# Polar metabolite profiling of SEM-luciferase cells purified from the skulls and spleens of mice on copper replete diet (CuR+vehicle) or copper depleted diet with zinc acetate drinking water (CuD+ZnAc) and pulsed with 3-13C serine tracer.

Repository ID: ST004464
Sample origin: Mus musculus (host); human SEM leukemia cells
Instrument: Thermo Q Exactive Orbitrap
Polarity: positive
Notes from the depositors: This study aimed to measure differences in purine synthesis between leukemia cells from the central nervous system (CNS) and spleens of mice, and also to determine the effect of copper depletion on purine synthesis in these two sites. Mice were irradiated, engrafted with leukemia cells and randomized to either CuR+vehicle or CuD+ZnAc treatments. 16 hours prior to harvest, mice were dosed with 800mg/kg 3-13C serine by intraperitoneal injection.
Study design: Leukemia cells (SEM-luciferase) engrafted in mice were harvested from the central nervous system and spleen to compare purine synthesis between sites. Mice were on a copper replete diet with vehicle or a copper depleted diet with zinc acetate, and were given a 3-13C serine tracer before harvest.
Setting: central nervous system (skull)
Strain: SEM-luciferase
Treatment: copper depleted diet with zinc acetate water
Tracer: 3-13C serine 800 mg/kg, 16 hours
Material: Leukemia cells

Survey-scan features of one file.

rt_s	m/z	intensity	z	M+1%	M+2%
118	399.726	4.7e5	-	-	-
118	293.164	3.0e5	-	-	-
119	740.431	1.5e6	-	-	-
119	466.300	9.8e5	-	-	-
119	470.039	9.1e5	-	-	-
119	518.286	8.2e5	2	49	-
119	490.292	5.6e5	-	-	-
119	628.348	4.8e5	-	-	-
119	322.281	4.7e5	-	-	-
119	568.305	4.3e5	-	-	-
119	811.635	4.0e5	-	-	-
119	361.167	3.6e5	-	-	-
120	482.294	1.3e6	1	37	-
120	266.068	6.7e5	-	-	-
120	584.322	6.5e5	-	-	-
120	510.358	5.7e5	-	-	-
120	426.247	5.4e5	-	-	-
120	508.343	4.0e5	-	-	-
120	258.199	3.6e5	-	-	-
120	269.203	3.2e5	-	-	-
121	336.296	9.7e5	-	-	-
121	474.262	6.7e5	-	-	-
121	332.135	6.4e5	-	-	-
121	272.214	4.8e5	-	-	-
121	465.256	4.7e5	-	-	-
121	429.351	4.6e5	-	-	-
121	384.276	3.4e5	-	-	-
122	401.240	1.3e6	2	43	-
122	399.336	1.3e6	-	-	-
122	360.164	1.1e6	-	-	-
122	352.289	9.4e5	-	-	-
122	335.208	8.7e5	-	-	-
122	355.203	7.5e5	-	-	-
122	562.310	7.5e5	-	-	-
122	650.358	7.0e5	-	-	-
122	424.319	6.3e5	-	-	-
122	494.294	5.7e5	-	-	-
122	526.343	5.6e5	-	-	-
122	781.430	4.8e5	-	-	-
122	376.192	4.4e5	-	-	-
122	614.449	3.8e5	-	-	-
122	163.147	3.8e5	-	-	-
123	266.165	1.4e6	-	-	-
123	309.215	7.5e5	-	-	-
123	540.296	7.3e5	2	66	-
123	247.220	7.1e5	-	-	-
123	377.715	6.3e5	-	-	-
123	741.434	6.2e5	-	-	-
123	208.167	5.9e5	-	-	-
123	305.235	5.5e5	-	-	-
123	350.289	5.4e5	-	-	-
123	824.453	5.0e5	-	-	-
123	636.382	5.0e5	-	-	-
123	340.195	4.8e5	-	-	-
123	328.991	4.8e5	-	-	-
123	126.102	4.7e5	-	-	-
123	676.377	4.6e5	-	-	-
123	304.288	4.4e5	-	-	-
123	250.057	4.3e5	-	-	-
123	297.122	4.0e5	-	-	-
123	181.158	3.7e5	-	-	-
123	459.254	3.7e5	-	-	-
123	752.486	3.5e5	-	-	-
123	195.137	3.5e5	-	-	-
123	386.307	3.3e5	-	-	-
124	544.302	1.3e6	-	-	-
124	371.307	1.1e6	-	-	-
124	209.152	8.3e5	-	-	-
124	191.106	8.0e5	-	-	-
124	797.556	5.8e5	-	-	-
124	180.174	5.6e5	-	-	-
124	592.356	4.2e5	-	-	-
124	482.331	4.2e5	-	-	-
124	446.270	4.1e5	-	-	-
124	370.312	4.1e5	-	-	-
124	628.849	3.4e5	-	-	-
124	227.161	3.3e5	-	-	-
126	198.184	1.2e6	-	-	-
126	370.276	1.0e6	-	-	-
126	163.075	1.0e6	-	-	-
126	670.205	8.3e5	-	-	-
126	348.706	8.0e5	-	-	-
126	632.350	7.0e5	-	-	-
126	192.137	6.8e5	-	-	-
126	118.065	5.8e5	-	-	-
127	230.170	1.5e6	-	-	-
127	473.249	1.1e6	-	-	-
127	588.324	8.0e5	-	-	-
127	211.167	7.0e5	-	-	-
127	368.260	6.1e5	-	-	-
127	315.110	5.8e5	-	-	-
127	295.200	4.8e5	-	-	-
127	236.042	4.5e5	-	-	-
127	313.131	4.3e5	-	-	-
128	344.263	1.2e6	-	-	-
128	163.132	8.3e5	-	-	-
128	193.158	7.1e5	-	-	-
128	504.307	6.3e5	-	-	-
128	275.223	6.2e5	-	-	-
128	562.811	5.8e5	-	-	-
128	445.026	5.6e5	-	-	-
128	288.218	4.6e5	-	-	-
128	250.171	4.5e5	-	-	-
128	490.256	4.2e5	-	-	-
128	868.623	3.9e5	-	-	-
128	310.099	3.9e5	-	-	-
128	211.094	3.8e5	-	-	-
128	296.231	3.5e5	-	-	-
128	81.505	3.3e5	-	-	-
129	253.094	1.3e6	-	-	-
129	500.276	1.3e6	-	-	-
129	343.279	1.2e6	-	-	-
129	216.192	9.7e5	-	-	-
129	237.165	7.3e5	-	-	-
129	548.329	5.8e5	-	-	-
129	709.483	5.7e5	-	-	-
129	247.082	4.4e5	-	-	-
129	545.305	3.9e5	-	-	-
130	216.156	5.7e5	-	-	-
130	455.222	4.4e5	-	-	-
131	222.028	1.5e6	-	-	-
131	371.208	1.4e6	-	-	-
131	198.148	1.3e6	-	-	-
131	456.254	1.3e6	-	-	-
131	460.285	7.0e5	-	-	-
131	416.263	6.9e5	-	-	-
131	415.231	6.5e5	-	-	-
131	411.200	6.0e5	-	-	-
131	316.234	5.3e5	-	-	-
131	224.025	4.9e5	-	-	-
131	446.233	4.0e5	-	-	-
131	256.221	2.8e5	-	-	-
132	180.101	1.5e6	-	-	-
132	384.203	1.4e6	-	-	-
132	372.240	1.1e6	-	-	-
132	412.232	9.1e5	-	-	-
132	367.177	8.7e5	-	-	-
132	193.143	8.1e5	-	-	-
132	533.067	7.2e5	-	-	-
132	402.211	6.6e5	-	-	-
132	120.080	6.1e5	-	-	-
132	258.162	5.3e5	-	-	-
132	819.610	4.4e5	-	-	-
132	123.080	4.2e5	-	-	-
132	793.525	4.1e5	-	-	-
132	146.117	4.1e5	-	-	-
134	328.219	1.4e6	-	-	-
134	214.178	1.3e6	-	-	-
134	666.234	9.5e5	-	-	-
134	242.170	5.7e5	-	-	-
134	238.196	3.8e5	-	-	-
134	368.209	3.4e5	-	-	-
134	726.506	3.2e5	-	-	-
134	155.106	2.9e5	-	-	-
135	431.011	8.1e5	-	-	-
135	207.055	7.6e5	-	-	-
135	125.070	6.2e5	-	-	-
135	135.101	6.1e5	-	-	-
135	239.061	5.4e5	-	-	-
135	340.180	4.6e5	-	-	-
135	164.073	4.6e5	-	-	-
135	125.015	3.7e5	-	-	-
135	184.132	3.6e5	-	-	-
135	245.948	3.4e5	-	-	-
135	254.088	3.3e5	-	-	-
136	90.091	4.6e5	-	-	-
137	158.164	3.9e5	-	-	-
137	247.160	2.6e5	-	-	-
138	284.197	1.4e6	-	-	-
138	156.138	5.3e5	-	-	-
138	261.123	4.1e5	-	-	-
138	288.280	3.5e5	-	-	-
138	202.085	3.5e5	-	-	-
138	219.109	3.2e5	-	-	-
138	81.505	2.7e5	-	-	-
138	87.734	2.4e5	-	-	-
138	89.953	2.3e5	-	-	-
139	274.266	1.2e6	-	-	-
139	252.072	1.0e6	-	-	-
139	208.014	6.6e5	-	-	-
139	314.169	5.7e5	-	-	-
139	119.089	4.6e5	-	-	-
139	254.069	3.9e5	-	-	-
139	415.367	3.3e5	-	-	-
139	863.603	3.0e5	-	-	-
139	179.069	2.8e5	-	-	-
141	136.075	3.8e5	-	-	-
141	281.130	3.4e5	-	-	-
141	137.059	3.3e5	-	-	-
141	194.117	2.9e5	-	-	-
141	239.134	2.5e5	-	-	-
142	156.080	6.1e5	-	-	-
142	748.582	3.9e5	-	-	-
142	188.175	3.6e5	-	-	-
142	800.583	3.2e5	-	-	-
142	846.637	2.9e5	-	-	-
142	780.558	2.8e5	-	-	-
143	212.147	6.7e5	-	-	-
143	308.941	4.7e5	-	-	-
143	75.055	4.5e5	-	-	-
